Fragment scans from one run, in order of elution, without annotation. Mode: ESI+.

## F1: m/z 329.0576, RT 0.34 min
{97.028, 100.00}
{104.968, 3.72}
{121.970, 3.60}
{122.979, 2.82}
{138.973, 5.93}
{164.989, 2.58}
{195.000, 11.82}
{237.010, 30.86}
{311.046, 5.40}
{329.058, 65.82}

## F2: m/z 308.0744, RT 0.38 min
{126.024, 11.46}
{170.014, 2.46}
{170.075, 3.16}
{185.098, 100.00}
{201.093, 3.15}
{229.088, 28.17}
{289.967, 2.83}
{308.073, 17.69}

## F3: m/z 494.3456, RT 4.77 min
{76.065, 2.09}
{213.995, 2.62}
{232.016, 2.23}
{312.932, 2.45}
{391.282, 23.16}
{394.965, 2.83}
{407.277, 100.00}
{494.345, 39.60}

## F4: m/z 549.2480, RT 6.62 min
{103.953, 1.94}
{106.979, 2.25}
{151.041, 1.93}
{196.240, 2.08}
{420.231, 3.05}
{421.241, 11.62}
{433.202, 5.76}
{493.257, 7.39}
{521.254, 26.20}
{549.247, 100.00}

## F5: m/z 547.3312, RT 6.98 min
{83.049, 5.13}
{111.044, 97.61}
{194.999, 32.62}
{251.026, 23.55}
{269.036, 100.00}
{547.336, 3.70}

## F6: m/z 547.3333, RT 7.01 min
{83.049, 3.79}
{104.968, 2.13}
{111.044, 100.00}
{122.978, 2.01}
{195.000, 32.30}
{251.026, 15.86}
{269.036, 90.23}
{547.335, 3.17}

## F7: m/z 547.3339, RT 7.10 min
{83.049, 4.11}
{104.968, 3.20}
{111.044, 100.00}
{194.897, 2.20}
{194.999, 29.42}
{251.026, 21.07}
{269.036, 96.00}
{291.034, 2.06}
{507.894, 2.01}
{547.333, 4.36}

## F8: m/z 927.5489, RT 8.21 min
{175.101, 2.64}
{228.228, 2.51}
{452.350, 2.90}
{487.011, 2.91}
{571.219, 100.00}
{589.228, 12.84}
{631.239, 11.11}
{637.710, 3.38}
{649.257, 4.01}

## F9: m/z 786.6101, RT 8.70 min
{86.096, 11.88}
{125.000, 5.90}
{184.073, 100.00}
{379.655, 2.13}
{696.116, 2.04}
{699.552, 12.84}
{786.617, 8.00}

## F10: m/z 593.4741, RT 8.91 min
{124.007, 6.64}
{156.112, 3.26}
{334.242, 6.29}
{335.243, 14.21}
{352.253, 5.96}
{353.253, 3.43}
{535.432, 54.93}
{575.456, 4.41}
{593.474, 100.00}

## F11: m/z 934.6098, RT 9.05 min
{81.070, 5.04}
{95.086, 4.66}
{109.102, 3.89}
{135.116, 3.25}
{162.086, 3.36}
{244.227, 12.15}
{272.796, 4.49}
{306.315, 21.42}
{324.325, 26.44}
{532.508, 8.62}
{550.518, 100.00}
{568.530, 30.47}
{726.549, 6.38}
{845.507, 3.78}

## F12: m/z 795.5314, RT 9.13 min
{184.073, 4.61}
{194.118, 3.28}
{237.095, 4.14}
{535.197, 4.75}
{634.501, 15.11}
{662.489, 5.50}
{680.509, 19.95}
{714.482, 3.85}
{734.467, 4.06}
{777.517, 4.87}
{795.533, 100.00}

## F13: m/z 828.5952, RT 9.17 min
{91.050, 4.12}
{194.097, 5.15}
{256.090, 5.73}
{347.219, 43.02}
{372.919, 4.93}
{476.016, 4.97}
{587.427, 10.77}
{661.879, 5.33}
{661.986, 6.07}
{741.527, 100.00}
{828.595, 14.01}

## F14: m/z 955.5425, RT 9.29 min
{513.177, 57.47}
{523.157, 42.50}
{550.184, 3.39}
{551.193, 5.59}
{554.180, 2.57}
{555.187, 100.00}
{567.187, 3.08}
{572.190, 46.56}
{573.196, 5.08}
{595.184, 4.43}
{609.198, 6.37}
{627.209, 77.05}
{645.219, 40.89}
{677.246, 13.65}

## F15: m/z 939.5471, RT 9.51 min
{497.181, 16.36}
{524.165, 3.12}
{556.195, 100.00}
{569.203, 8.35}
{597.200, 2.25}
{629.224, 63.48}

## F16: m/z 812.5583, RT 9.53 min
{133.029, 7.48}
{151.025, 6.15}
{184.073, 9.63}
{467.868, 6.49}
{636.521, 9.61}
{723.552, 47.41}
{795.533, 18.68}
{808.779, 7.66}
{812.558, 100.00}

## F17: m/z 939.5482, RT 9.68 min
{497.182, 15.55}
{524.167, 2.11}
{556.195, 100.00}
{569.203, 3.92}
{629.224, 58.50}
{661.249, 4.19}

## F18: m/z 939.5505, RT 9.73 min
{496.174, 2.27}
{497.181, 18.33}
{556.195, 100.00}
{569.199, 4.48}
{629.224, 65.38}
{661.253, 5.18}

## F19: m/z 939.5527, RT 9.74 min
{219.174, 2.74}
{496.175, 2.10}
{497.182, 17.25}
{556.195, 100.00}
{569.203, 5.65}
{629.224, 63.92}
{661.247, 5.73}

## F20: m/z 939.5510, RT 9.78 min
{497.181, 15.72}
{556.195, 100.00}
{629.223, 63.62}
{661.253, 3.35}

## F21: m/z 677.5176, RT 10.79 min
{105.061, 1.72}
{110.071, 3.07}
{111.092, 19.47}
{128.032, 3.45}
{131.006, 1.52}
{252.262, 1.53}
{271.193, 1.71}
{348.249, 3.07}
{417.272, 2.66}
{435.284, 10.04}
{504.449, 1.74}
{590.476, 13.88}
{659.500, 4.01}
{677.515, 100.00}

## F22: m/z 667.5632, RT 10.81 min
{101.071, 100.00}
{204.089, 2.06}
{339.418, 2.13}
{428.053, 2.66}
{443.834, 2.79}
{571.472, 11.03}
{631.489, 30.98}

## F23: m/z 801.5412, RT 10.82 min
{81.070, 6.35}
{85.028, 5.39}
{130.175, 4.21}
{256.873, 3.96}
{497.309, 7.85}
{519.292, 12.57}
{523.324, 13.90}
{714.575, 8.67}
{752.712, 5.04}
{801.545, 100.00}

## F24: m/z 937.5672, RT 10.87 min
{282.136, 2.39}
{297.158, 6.94}
{298.167, 3.07}
{373.396, 2.11}
{501.246, 2.26}
{513.251, 3.75}
{529.247, 18.93}
{544.233, 5.82}
{557.241, 13.70}
{585.231, 13.50}
{589.263, 5.98}
{610.429, 2.38}
{617.260, 100.00}
{895.555, 11.04}

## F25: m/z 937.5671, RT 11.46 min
{253.133, 33.23}
{389.172, 7.15}
{400.165, 12.68}
{404.197, 92.82}
{432.192, 21.98}
{460.187, 9.29}
{481.224, 6.57}
{492.213, 100.00}
{523.233, 33.08}
{525.211, 8.55}
{599.250, 34.69}
{609.233, 8.97}
{627.244, 77.00}
{659.271, 55.52}

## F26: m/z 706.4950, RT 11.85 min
{327.078, 9.40}
{383.140, 23.30}
{439.203, 49.95}
{495.265, 100.00}
{551.328, 54.25}
{607.390, 61.67}
{663.453, 35.74}

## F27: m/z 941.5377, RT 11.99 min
{97.998, 4.38}
{107.965, 5.23}
{292.365, 7.12}
{439.908, 6.06}
{527.204, 100.00}
{539.677, 5.55}
{559.230, 18.09}
{581.236, 29.49}
{663.242, 7.65}
{679.000, 5.38}
{712.972, 5.64}
{881.516, 13.48}
{941.531, 13.29}

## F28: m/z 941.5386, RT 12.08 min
{484.198, 2.12}
{499.210, 4.89}
{509.195, 2.42}
{526.194, 2.61}
{527.205, 100.00}
{549.209, 3.53}
{559.232, 18.48}
{581.240, 29.86}
{603.223, 4.88}
{631.214, 9.51}
{663.241, 4.03}
{859.534, 6.08}
{881.516, 11.60}
{941.543, 9.23}

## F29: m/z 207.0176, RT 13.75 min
{115.964, 100.00}
{116.972, 5.24}
{133.975, 23.44}
{148.087, 3.59}
{156.991, 4.35}
{165.114, 4.74}
{165.991, 8.01}
{184.001, 12.63}
{190.097, 2.98}

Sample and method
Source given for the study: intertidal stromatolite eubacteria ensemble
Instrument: Q Exactive
Study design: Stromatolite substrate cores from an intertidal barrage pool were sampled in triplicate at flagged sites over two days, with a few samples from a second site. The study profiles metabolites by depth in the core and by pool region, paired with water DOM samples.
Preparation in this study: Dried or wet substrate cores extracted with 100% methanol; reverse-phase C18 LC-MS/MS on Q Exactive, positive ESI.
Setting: Lower of pool
Method: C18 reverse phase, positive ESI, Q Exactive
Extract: methanol (100%)
Time: day 2
Material: stromatolite substrate core
Core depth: middle
Study: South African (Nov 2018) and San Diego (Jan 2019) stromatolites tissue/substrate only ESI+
